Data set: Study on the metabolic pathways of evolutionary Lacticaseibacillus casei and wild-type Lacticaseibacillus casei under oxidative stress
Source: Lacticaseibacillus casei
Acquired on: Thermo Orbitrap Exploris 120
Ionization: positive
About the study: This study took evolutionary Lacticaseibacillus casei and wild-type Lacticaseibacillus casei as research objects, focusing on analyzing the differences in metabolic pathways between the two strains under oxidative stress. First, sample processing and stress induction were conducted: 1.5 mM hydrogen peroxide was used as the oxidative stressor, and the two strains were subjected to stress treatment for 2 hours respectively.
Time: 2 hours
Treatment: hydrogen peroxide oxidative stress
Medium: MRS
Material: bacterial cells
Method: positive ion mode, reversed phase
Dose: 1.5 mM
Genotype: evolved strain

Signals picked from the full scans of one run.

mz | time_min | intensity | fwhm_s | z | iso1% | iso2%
174.112 | 0.71 | 4.7e6 | 2 | - | - | -
137.046 | 0.71 | 4.3e6 | 7 | - | - | -
428.262 | 0.71 | 4.2e6 | 2 | - | - | -
334.161 | 0.71 | 3.4e6 | 2 | - | - | -
385.195 | 0.71 | 3.3e6 | 2 | 2 | 46 | -
471.292 | 0.71 | 3.3e6 | 2 | - | - | -
472.202 | 0.71 | 3.2e6 | 2 | - | - | -
294.118 | 0.71 | 3.0e6 | 2 | - | - | -
473.715 | 0.71 | 2.0e6 | 2 | 2 | 81 | -
335.145 | 0.71 | 2.0e6 | 2 | - | - | -
375.188 | 0.71 | 1.9e6 | 2 | - | - | -
74.024 | 0.71 | 1.9e6 | 2 | - | - | -
364.065 | 0.71 | 4.6e6 | 2 | - | - | -
247.177 | 0.71 | 2.8e6 | 3 | - | - | -
345.177 | 0.71 | 2.7e6 | 4 | - | - | -
171.076 | 0.71 | 2.5e6 | 3 | - | - | -
359.156 | 0.71 | 2.4e6 | 2 | - | - | -
470.236 | 0.72 | 3.5e6 | 4 | 2 | 52 | -
237.134 | 0.73 | 3.2e6 | 2 | - | - | -
213.123 | 0.74 | 8.4e6 | 2 | - | - | -
176.122 | 0.74 | 3.5e6 | 8 | - | - | -
266.123 | 0.74 | 1.0e7 | 4 | 1 | 11 | -
158.092 | 0.74 | 7.0e6 | 2 | - | - | -
304.150 | 0.74 | 3.5e6 | 3 | - | - | -
226.155 | 0.75 | 8.6e6 | 3 | 1 | 13 | -
342.140 | 0.75 | 5.1e6 | 5 | 1 | 17 | -
365.105 | 0.75 | 2.9e6 | 4 | - | - | -
203.053 | 0.75 | 1.0e7 | 4 | 1 | 8 | -
166.053 | 0.75 | 6.2e6 | 5 | - | - | -
315.166 | 0.75 | 6.0e6 | 4 | 1 | 17 | -
332.967 | 0.75 | 2.5e6 | 3 | - | - | -
194.117 | 0.75 | 2.0e6 | 4 | - | - | -
310.113 | 0.76 | 4.1e6 | 5 | 1 | 12 | -
219.134 | 0.76 | 3.8e6 | 3 | 1 | 14 | -
261.037 | 0.77 | 1.9e6 | 8 | - | - | -
230.990 | 0.78 | 1.1e7 | 5 | 1 | 7 | 10
260.160 | 0.78 | 4.4e6 | 4 | 1 | 13 | -
427.017 | 0.78 | 2.5e6 | 6 | 1 | 22 | 29
124.039 | 0.79 | 8.9e6 | 4 | 1 | 7 | -
287.980 | 0.79 | 5.6e6 | 6 | 1 | 10 | -
344.134 | 0.79 | 4.5e6 | 8 | 1 | 20 | -
321.172 | 0.79 | 2.5e6 | 4 | 2 | 29 | -
426.009 | 0.79 | 2.3e6 | 7 | - | - | -
437.973 | 0.80 | 3.1e6 | 5 | - | - | -
242.982 | 0.81 | 5.3e6 | 6 | 1 | 8 | -
325.043 | 0.81 | 3.6e6 | 3 | - | - | -
384.206 | 0.81 | 2.0e6 | 4 | - | - | -
110.020 | 0.83 | 3.9e6 | 6 | - | - | -
233.982 | 0.86 | 2.5e6 | 6 | - | - | -
110.020 | 0.89 | 4.2e6 | 6 | - | - | -
172.977 | 0.89 | 2.6e6 | 8 | - | - | -
98.512 | 0.90 | 7.0e6 | 10 | - | - | -
111.020 | 0.90 | 2.6e6 | 9 | - | - | -
100.076 | 0.90 | 1.4e7 | 11 | 1 | 6 | -
182.985 | 0.90 | 4.6e6 | 7 | - | - | -
317.145 | 0.90 | 2.4e6 | 3 | 1 | 18 | 16
158.961 | 0.91 | 3.4e6 | 4 | - | - | -
113.964 | 0.91 | 2.0e6 | 8 | - | - | -
208.616 | 0.91 | 2.5e6 | 3 | 2 | 19 | -
112.051 | 0.92 | 3.4e6 | 1 | - | - | -
90.507 | 0.92 | 2.8e6 | 9 | - | - | -
135.084 | 0.92 | 2.2e6 | 2 | - | - | -
99.512 | 0.92 | 2.0e6 | 9 | - | - | -
324.059 | 0.92 | 1.2e7 | 2 | 1 | 11 | -
141.959 | 0.92 | 4.5e6 | 7 | - | - | -
244.093 | 0.93 | 4.7e6 | 3 | - | - | -
264.108 | 0.93 | 3.6e6 | 2 | 1 | 15 | -
219.097 | 0.93 | 1.5e7 | 2 | 1 | 9 | -
152.057 | 0.93 | 1.0e7 | 3 | - | - | -
119.084 | 0.93 | 2.0e6 | 2 | - | - | -
217.129 | 0.94 | 3.3e6 | 2 | - | - | -
305.134 | 0.94 | 3.3e6 | 2 | - | - | -
248.124 | 0.94 | 2.6e6 | 2 | - | - | -
274.187 | 0.94 | 2.6e6 | 2 | - | - | -
375.151 | 0.94 | 2.2e6 | 2 | - | - | -
130.086 | 0.94 | 1.4e7 | 2 | 1 | 7 | -
233.113 | 0.94 | 8.1e6 | 2 | - | - | -
310.113 | 0.94 | 5.2e6 | 1 | - | - | -
203.103 | 0.94 | 4.6e6 | 2 | - | - | -
146.092 | 0.94 | 4.3e6 | 2 | - | - | -
228.098 | 0.94 | 2.1e6 | 2 | - | - | -
330.060 | 0.95 | 1.4e7 | 2 | 1 | 11 | -
210.061 | 0.95 | 1.4e7 | 2 | - | - | -
286.151 | 0.95 | 1.3e7 | 2 | 1 | 13 | -
175.024 | 0.95 | 1.2e7 | 2 | - | - | -
307.033 | 0.95 | 1.1e7 | 2 | - | - | -
258.109 | 0.95 | 1.1e7 | 2 | 1 | 10 | -
245.077 | 0.95 | 1.1e7 | 2 | 1 | 11 | -
231.098 | 0.95 | 1.1e7 | 2 | 1 | 10 | -
189.123 | 0.95 | 1.0e7 | 2 | - | - | -
193.034 | 0.95 | 1.0e7 | 2 | - | - | -
343.161 | 0.95 | 9.4e6 | 2 | 1 | 10 | -
171.076 | 0.95 | 8.0e6 | 2 | - | - | -
228.145 | 0.95 | 7.8e6 | 1 | - | - | -
420.172 | 0.95 | 7.3e6 | 2 | 1 | 17 | -
217.082 | 0.95 | 6.9e6 | 2 | - | - | -
332.076 | 0.95 | 6.9e6 | 2 | - | - | -
560.231 | 0.95 | 6.4e6 | 2 | 1 | 13 | -
445.204 | 0.95 | 6.1e6 | 2 | 1 | 22 | -
272.640 | 0.95 | 5.8e6 | 2 | 2 | 23 | -
522.187 | 0.95 | 5.7e6 | 2 | - | - | -
291.479 | 0.95 | 5.7e6 | 2 | 3 | 29 | -
556.093 | 0.95 | 5.6e6 | 2 | - | - | -
430.193 | 0.95 | 5.6e6 | 3 | 1 | 24 | -
200.619 | 0.95 | 5.4e6 | 2 | - | - | -
213.016 | 0.95 | 5.3e6 | 2 | - | - | -
208.064 | 0.95 | 4.6e6 | 2 | - | - | -
174.113 | 0.95 | 4.6e6 | 3 | - | - | -
242.150 | 0.95 | 4.5e6 | 2 | - | - | -
462.183 | 0.95 | 4.5e6 | 2 | - | - | -
130.098 | 0.95 | 4.4e6 | 2 | - | - | -
195.123 | 0.95 | 4.2e6 | 2 | - | - | -
519.205 | 0.95 | 4.2e6 | 2 | - | - | -
436.715 | 0.95 | 4.2e6 | 1 | 2 | 39 | -
321.093 | 0.95 | 4.1e6 | 1 | - | - | -
354.097 | 0.95 | 4.1e6 | 2 | - | - | -
227.066 | 0.95 | 3.9e6 | 2 | - | - | -
275.171 | 0.95 | 3.8e6 | 2 | - | - | -
404.178 | 0.95 | 3.8e6 | 2 | - | - | -
216.626 | 0.95 | 3.7e6 | 2 | - | - | -
319.161 | 0.95 | 3.7e6 | 2 | - | - | -
333.213 | 0.95 | 3.7e6 | 2 | - | - | -
260.197 | 0.95 | 3.7e6 | 2 | - | - | -
289.151 | 0.95 | 3.7e6 | 2 | - | - | -
144.066 | 0.95 | 3.6e6 | 2 | - | - | -
162.076 | 0.95 | 3.4e6 | 2 | - | - | -
373.172 | 0.95 | 3.4e6 | 2 | - | - | -
363.151 | 0.95 | 3.4e6 | 3 | - | - | -
303.203 | 0.95 | 3.4e6 | 2 | - | - | -
169.061 | 0.95 | 3.3e6 | 2 | - | - | -
157.013 | 0.95 | 3.2e6 | 2 | - | - | -
358.172 | 0.95 | 3.1e6 | 2 | - | - | -
268.103 | 0.95 | 2.9e6 | 2 | - | - | -
688.101 | 0.95 | 2.9e6 | 2 | - | - | -
432.173 | 0.95 | 2.7e6 | 2 | - | - | -
288.203 | 0.95 | 2.7e6 | 2 | - | - | -
310.150 | 0.95 | 2.7e6 | 2 | 3 | 39 | -
260.124 | 0.95 | 2.6e6 | 3 | - | - | -
343.173 | 0.95 | 2.6e6 | 2 | - | - | -
391.146 | 0.95 | 2.5e6 | 2 | - | - | -
409.185 | 0.95 | 2.5e6 | 2 | - | - | -
538.218 | 0.95 | 2.4e6 | 2 | 2 | 68 | -
395.167 | 0.95 | 2.3e6 | 1 | - | - | -
333.177 | 0.95 | 2.3e6 | 2 | - | - | -
333.141 | 0.95 | 2.3e6 | 2 | - | - | -
275.135 | 0.95 | 2.2e6 | 1 | - | - | -
198.076 | 0.95 | 2.2e6 | 2 | - | - | -
318.130 | 0.95 | 2.2e6 | 2 | - | - | -
189.087 | 0.95 | 2.1e6 | 3 | - | - | -
377.167 | 0.95 | 2.1e6 | 2 | - | - | -
374.176 | 0.95 | 2.0e6 | 2 | - | - | -
229.082 | 0.95 | 2.0e6 | 2 | - | - | -
145.109 | 0.95 | 2.0e6 | 2 | - | - | -
493.178 | 0.95 | 2.0e6 | 2 | - | - | -
238.618 | 0.95 | 2.0e6 | 2 | - | - | -
631.008 | 0.95 | 1.9e6 | 2 | - | - | -
418.193 | 0.95 | 1.9e6 | 3 | - | - | -
292.163 | 0.95 | 1.9e6 | 2 | - | - | -
259.171 | 0.95 | 1.9e6 | 3 | - | - | -
294.118 | 0.95 | 1.5e7 | 2 | 1 | 14 | 8
246.145 | 0.95 | 1.5e7 | 2 | 1 | 10 | -
129.066 | 0.95 | 1.5e7 | 2 | - | - | -
170.081 | 0.95 | 1.4e7 | 2 | 1 | 10 | -
244.129 | 0.95 | 1.2e7 | 2 | - | - | -
388.183 | 0.95 | 1.2e7 | 2 | 1 | 16 | -
262.140 | 0.95 | 1.2e7 | 2 | 1 | 10 | 8
303.166 | 0.95 | 1.1e7 | 2 | - | - | -
147.029 | 0.95 | 9.6e6 | 2 | - | - | -
274.092 | 0.95 | 8.5e6 | 2 | - | - | -
574.247 | 0.95 | 7.8e6 | 2 | 1 | 25 | -
259.129 | 0.95 | 7.4e6 | 2 | - | - | -
310.176 | 0.95 | 7.1e6 | 2 | 1 | 19 | -
331.161 | 0.95 | 6.9e6 | 2 | - | - | -
159.113 | 0.95 | 6.4e6 | 2 | - | - | -
113.035 | 0.95 | 6.3e6 | 2 | - | - | -
446.188 | 0.95 | 6.3e6 | 2 | - | - | -
249.145 | 0.95 | 5.7e6 | 2 | - | - | -
230.186 | 0.95 | 5.6e6 | 2 | - | - | -
176.092 | 0.95 | 5.5e6 | 2 | - | - | -
307.084 | 0.95 | 5.2e6 | 2 | - | - | -
317.219 | 0.95 | 5.2e6 | 2 | - | - | -
334.161 | 0.95 | 5.0e6 | 2 | - | - | -
277.085 | 0.95 | 4.8e6 | 2 | 1 | 15 | -
320.145 | 0.95 | 4.6e6 | 3 | - | - | -
347.156 | 0.95 | 4.4e6 | 2 | - | - | -
372.188 | 0.95 | 4.4e6 | 2 | - | - | -
376.183 | 0.95 | 4.3e6 | 2 | - | - | -
139.003 | 0.95 | 4.0e6 | 2 | - | - | -
251.114 | 0.95 | 4.0e6 | 2 | - | - | -
352.664 | 0.95 | 3.9e6 | 1 | - | - | -
233.103 | 0.95 | 3.9e6 | 2 | - | - | -
144.605 | 0.95 | 3.8e6 | 2 | - | - | -
189.098 | 0.95 | 3.6e6 | 2 | - | - | -
416.196 | 0.95 | 3.4e6 | 2 | 2 | 53 | -
397.220 | 0.95 | 3.4e6 | 2 | - | - | -
188.116 | 0.95 | 3.4e6 | 2 | - | - | -
257.143 | 0.95 | 3.4e6 | 2 | - | - | -
347.229 | 0.95 | 3.3e6 | 2 | - | - | -
276.156 | 0.95 | 3.0e6 | 2 | - | - | -
164.092 | 0.95 | 2.9e6 | 2 | - | - | -
410.183 | 0.95 | 2.9e6 | 2 | - | - | -
274.140 | 0.95 | 2.8e6 | 2 | - | - | -
517.225 | 0.95 | 2.8e6 | 2 | - | - | -
515.138 | 0.95 | 2.6e6 | 2 | - | - | -
178.600 | 0.95 | 2.5e6 | 2 | - | - | -
381.151 | 0.95 | 2.4e6 | 2 | - | - | -
277.656 | 0.95 | 2.4e6 | 2 | - | - | -
302.135 | 0.95 | 2.3e6 | 2 | - | - | -
435.172 | 0.95 | 2.2e6 | 2 | - | - | -
166.121 | 0.95 | 2.2e6 | 2 | - | - | -
300.119 | 0.95 | 2.2e6 | 2 | - | - | -
176.055 | 0.95 | 2.2e6 | 2 | - | - | -
232.129 | 0.95 | 2.1e6 | 2 | - | - | -
317.182 | 0.95 | 2.1e6 | 2 | - | - | -
190.107 | 0.95 | 2.0e6 | 2 | - | - | -
292.151 | 0.95 | 2.0e6 | 2 | - | - | -
157.097 | 0.95 | 2.0e6 | 2 | - | - | -
269.113 | 0.95 | 2.0e6 | 2 | - | - | -
250.128 | 0.95 | 1.9e6 | 1 | - | - | -
349.054 | 0.95 | 1.9e6 | 2 | - | - | -
521.221 | 0.96 | 3.7e6 | 2 | - | - | -
174.118 | 0.96 | 3.6e6 | 2 | - | - | -
255.461 | 0.96 | 3.6e6 | 2 | 3 | 54 | -
167.110 | 0.96 | 3.6e6 | 2 | - | - | -
166.072 | 0.96 | 2.1e6 | 2 | - | - | -
187.623 | 0.96 | 1.9e6 | 4 | - | - | -
437.973 | 0.96 | 1.5e7 | 2 | - | - | -
217.118 | 0.96 | 1.3e7 | 4 | 1 | 12 | -
245.113 | 0.96 | 5.6e6 | 5 | - | - | -
227.103 | 0.96 | 5.1e6 | 4 | - | - | -
337.161 | 0.96 | 3.5e6 | 4 | - | - | -
216.123 | 0.96 | 3.0e6 | 4 | - | - | -
263.653 | 0.96 | 2.4e6 | 3 | - | - | -
359.156 | 0.96 | 2.3e6 | 7 | - | - | -
163.595 | 0.96 | 2.1e6 | 3 | - | - | -
341.685 | 0.96 | 1.9e6 | 2 | - | - | -
287.980 | 0.97 | 1.3e7 | 3 | 1 | 12 | 13
356.691 | 0.97 | 3.2e6 | 2 | - | - | -
472.215 | 0.97 | 2.4e6 | 2 | - | - | -
153.041 | 0.97 | 1.0e7 | 2 | - | - | -
476.199 | 0.97 | 8.4e6 | 2 | 1 | 21 | -
269.161 | 0.97 | 4.6e6 | 2 | - | - | -
322.077 | 0.97 | 2.4e6 | 2 | - | - | -
351.176 | 0.97 | 2.2e6 | 6 | - | - | -
158.092 | 0.98 | 1.5e7 | 2 | 1 | 6 | 7
285.653 | 0.98 | 1.2e7 | 3 | 1 | 6 | -
233.150 | 0.98 | 5.2e6 | 3 | - | - | -
230.114 | 0.98 | 4.4e6 | 2 | - | - | -
338.182 | 0.98 | 4.4e6 | 2 | - | - | -
242.983 | 0.98 | 3.5e6 | 9 | - | - | -
74.024 | 0.98 | 3.4e6 | 2 | - | - | -
568.023 | 0.98 | 2.4e6 | 1 | - | - | -
236.116 | 0.98 | 2.2e6 | 2 | - | - | -
375.996 | 0.98 | 7.7e6 | 2 | 1 | 14 | -
427.709 | 0.98 | 4.0e6 | 2 | 2 | 44 | -
256.645 | 0.98 | 3.3e6 | 2 | - | - | -
538.182 | 0.98 | 3.2e6 | 2 | 1 | 22 | -
303.145 | 0.98 | 2.8e6 | 2 | - | - | -
232.140 | 0.98 | 2.1e6 | 2 | - | - | -
361.172 | 0.98 | 1.1e7 | 2 | 1 | 15 | -
505.039 | 0.98 | 5.5e6 | 2 | 1 | 22 | 17
282.118 | 0.98 | 3.8e6 | 3 | - | - | -
633.074 | 0.98 | 2.7e6 | 1 | 1 | 37 | -
330.999 | 0.98 | 2.6e6 | 2 | - | - | -
166.058 | 0.98 | 2.2e6 | 3 | - | - | -
294.181 | 0.99 | 6.6e6 | 2 | 1 | 13 | -
147.594 | 0.99 | 4.7e6 | 2 | - | - | -
442.054 | 0.99 | 4.5e6 | 2 | 1 | 23 | 18
313.012 | 0.99 | 4.4e6 | 2 | - | - | -
359.017 | 0.99 | 3.6e6 | 2 | - | - | -
329.182 | 0.99 | 2.3e6 | 2 | - | - | -
271.001 | 0.99 | 5.5e6 | 3 | 1 | 13 | -
289.139 | 0.99 | 3.3e6 | 2 | - | - | -
558.252 | 0.99 | 3.2e6 | 3 | - | - | -
180.136 | 0.99 | 2.3e6 | 2 | - | - | -
275.171 | 1.00 | 9.0e6 | 2 | 1 | 11 | -
229.975 | 1.00 | 5.9e6 | 3 | - | - | -
133.515 | 1.00 | 4.7e6 | 3 | - | - | -
74.096 | 1.00 | 4.0e6 | 2 | - | - | -
331.663 | 1.00 | 3.3e6 | 3 | 2 | 40 | -
258.145 | 1.00 | 2.7e6 | 3 | - | - | -
213.123 | 1.00 | 1.4e7 | 6 | 1 | 11 | -
90.055 | 1.00 | 1.2e7 | 10 | - | - | -
486.231 | 1.00 | 6.5e6 | 3 | 1 | 23 | -
74.060 | 1.00 | 3.2e6 | 5 | - | - | -
113.035 | 1.01 | 1.3e7 | 2 | 1 | 4 | 8
245.077 | 1.01 | 1.0e7 | 2 | 1 | 11 | -
216.098 | 1.01 | 2.2e6 | 2 | - | - | -
322.143 | 1.01 | 5.6e6 | 2 | 1 | 15 | -
331.198 | 1.01 | 4.4e6 | 2 | 1 | 17 | -
314.092 | 1.01 | 3.3e6 | 2 | - | - | -
118.050 | 1.01 | 3.0e6 | 3 | - | - | -
297.108 | 1.02 | 7.5e6 | 2 | 1 | 15 | -
283.129 | 1.02 | 4.3e6 | 2 | 1 | 13 | -
188.116 | 1.02 | 3.8e6 | 2 | 2 | 20 | -
345.225 | 1.02 | 3.5e6 | 2 | 1 | 15 | -
389.239 | 1.02 | 3.3e6 | 2 | - | - | -
375.223 | 1.02 | 2.4e6 | 2 | - | - | -
237.135 | 1.02 | 1.1e7 | 2 | 1 | 11 | -
326.124 | 1.02 | 5.2e6 | 3 | 1 | 19 | -
195.123 | 1.02 | 3.5e6 | 6 | 2 | 20 | -
408.198 | 1.02 | 2.5e6 | 6 | - | - | -
173.116 | 1.03 | 6.4e6 | 2 | 2 | 19 | -
414.198 | 1.03 | 5.4e6 | 3 | 1 | 18 | -
306.167 | 1.03 | 7.8e6 | 2 | 2 | 28 | -
212.103 | 1.03 | 5.4e6 | 2 | 1 | 14 | -
501.231 | 1.03 | 5.0e6 | 3 | 1 | 19 | -
141.959 | 1.03 | 4.5e6 | 11 | - | - | -
287.980 | 1.03 | 4.4e6 | 4 | 1 | 8 | -
485.308 | 1.03 | 3.1e6 | 2 | 1 | 23 | -
231.631 | 1.03 | 3.1e6 | 2 | - | - | -
90.507 | 1.03 | 2.9e6 | 7 | - | - | -
284.160 | 1.03 | 1.9e6 | 5 | - | - | -
348.070 | 1.04 | 1.4e7 | 3 | 1 | 11 | -
472.204 | 1.04 | 9.0e6 | 2 | 1 | 24 | -
98.512 | 1.04 | 8.5e6 | 6 | - | - | -
345.177 | 1.04 | 8.5e6 | 3 | 1 | 10 | -
262.140 | 1.04 | 7.3e6 | 2 | 1 | 11 | -
526.262 | 1.04 | 5.1e6 | 2 | 1 | 29 | -
491.210 | 1.04 | 4.7e6 | 2 | 1 | 16 | -
491.757 | 1.04 | 3.5e6 | 2 | 2 | 60 | -
107.599 | 1.04 | 3.0e6 | 2 | - | - | -
289.151 | 1.04 | 5.3e6 | 2 | 1 | 13 | -
180.136 | 1.04 | 2.6e6 | 2 | - | - | -
190.071 | 1.04 | 2.3e6 | 2 | - | - | -
328.174 | 1.05 | 6.5e6 | 3 | 3 | 46 | -
269.161 | 1.05 | 5.4e6 | 2 | 1 | 11 | -
405.198 | 1.05 | 4.8e6 | 2 | 1 | 18 | -
188.121 | 1.05 | 2.7e6 | 2 | - | - | -
462.220 | 1.05 | 2.0e6 | 2 | - | - | -
362.086 | 1.05 | 3.2e6 | 2 | - | - | -
200.103 | 1.05 | 2.7e6 | 3 | - | - | -
252.132 | 1.05 | 2.4e6 | 2 | 2 | 33 | -
261.090 | 1.05 | 2.3e6 | 2 | - | - | -
179.620 | 1.05 | 2.0e6 | 2 | - | - | -
456.208 | 1.05 | 2.0e6 | 3 | - | - | -
362.156 | 1.05 | 1.9e6 | 2 | - | - | -
236.150 | 1.05 | 1.5e7 | 3 | 2 | 22 | -
303.166 | 1.05 | 8.1e6 | 3 | 1 | 12 | -
451.711 | 1.05 | 6.4e6 | 2 | 2 | 40 | -
171.113 | 1.05 | 3.7e6 | 2 | - | - | -
184.618 | 1.05 | 2.4e6 | 3 | - | - | -
471.293 | 1.06 | 5.3e6 | 2 | 1 | 23 | -
558.750 | 1.06 | 5.1e6 | 2 | 2 | 65 | -
554.305 | 1.06 | 4.0e6 | 2 | 1 | 31 | -
542.186 | 1.06 | 3.9e6 | 2 | - | - | -
517.225 | 1.06 | 3.4e6 | 4 | 1 | 22 | -
180.124 | 1.06 | 2.5e6 | 2 | - | - | -
447.220 | 1.06 | 2.4e6 | 2 | - | - | -
442.164 | 1.06 | 2.0e6 | 1 | - | - | -
574.247 | 1.06 | 1.3e7 | 2 | 1 | 34 | 6
147.044 | 1.06 | 7.4e6 | 2 | - | - | -
119.049 | 1.06 | 5.6e6 | 2 | - | - | -
183.079 | 1.06 | 4.6e6 | 2 | - | - | -
375.187 | 1.06 | 3.1e6 | 3 | - | - | -
424.172 | 1.06 | 2.6e6 | 2 | - | - | -
439.182 | 1.06 | 2.3e6 | 2 | - | - | -
363.155 | 1.06 | 2.1e6 | 1 | - | - | -
319.161 | 1.06 | 2.1e6 | 2 | - | - | -
123.044 | 1.07 | 1.0e7 | 2 | 1 | 9 | -
412.171 | 1.07 | 5.8e6 | 2 | 1 | 23 | -
357.189 | 1.07 | 2.3e6 | 2 | - | - | -
268.104 | 1.07 | 1.3e7 | 2 | 1 | 11 | -
689.274 | 1.07 | 7.6e6 | 3 | 1 | 32 | -
315.655 | 1.07 | 6.9e6 | 2 | 2 | 27 | -
334.161 | 1.07 | 5.6e6 | 2 | 1 | 15 | -
361.172 | 1.07 | 4.1e6 | 2 | 1 | 17 | -
317.495 | 1.07 | 3.3e6 | 2 | - | - | -
333.177 | 1.07 | 2.6e6 | 4 | - | - | -
417.246 | 1.07 | 2.5e6 | 2 | - | - | -
290.135 | 1.07 | 2.4e6 | 2 | - | - | -
450.162 | 1.07 | 2.2e6 | 2 | - | - | -
314.172 | 1.07 | 2.0e6 | 3 | - | - | -
515.245 | 1.07 | 2.0e6 | 3 | - | - | -
440.166 | 1.08 | 8.6e6 | 2 | 1 | 24 | -
231.098 | 1.08 | 4.2e6 | 3 | - | - | -
542.257 | 1.08 | 4.2e6 | 3 | 1 | 21 | -
188.116 | 1.08 | 4.0e6 | 2 | - | - | -
322.188 | 1.08 | 3.7e6 | 2 | - | - | -
194.139 | 1.08 | 3.5e6 | 3 | - | - | -
201.087 | 1.08 | 3.3e6 | 3 | - | - | -
429.209 | 1.08 | 3.2e6 | 3 | - | - | -
252.073 | 1.08 | 3.1e6 | 2 | - | - | -
331.234 | 1.08 | 2.9e6 | 2 | - | - | -
102.103 | 1.08 | 2.8e6 | 2 | - | - | -
258.145 | 1.08 | 2.3e6 | 3 | - | - | -
398.204 | 1.08 | 2.3e6 | 2 | - | - | -
230.102 | 1.08 | 2.2e6 | 2 | - | - | -
391.527 | 1.08 | 2.2e6 | 3 | - | - | -
372.188 | 1.08 | 1.4e7 | 4 | 1 | 18 | -
306.166 | 1.08 | 9.0e6 | 2 | 1 | 20 | -
300.144 | 1.08 | 5.6e6 | 2 | - | - | -
161.597 | 1.08 | 4.9e6 | 2 | - | - | -
173.116 | 1.08 | 4.6e6 | 2 | - | - | -
201.627 | 1.08 | 4.5e6 | 2 | 2 | 21 | -
288.203 | 1.08 | 3.9e6 | 2 | - | - | -
286.151 | 1.08 | 3.6e6 | 2 | - | - | -
489.231 | 1.08 | 3.5e6 | 2 | - | - | -
270.192 | 1.08 | 2.3e6 | 2 | - | - | -
242.186 | 1.08 | 2.2e6 | 2 | - | - | -
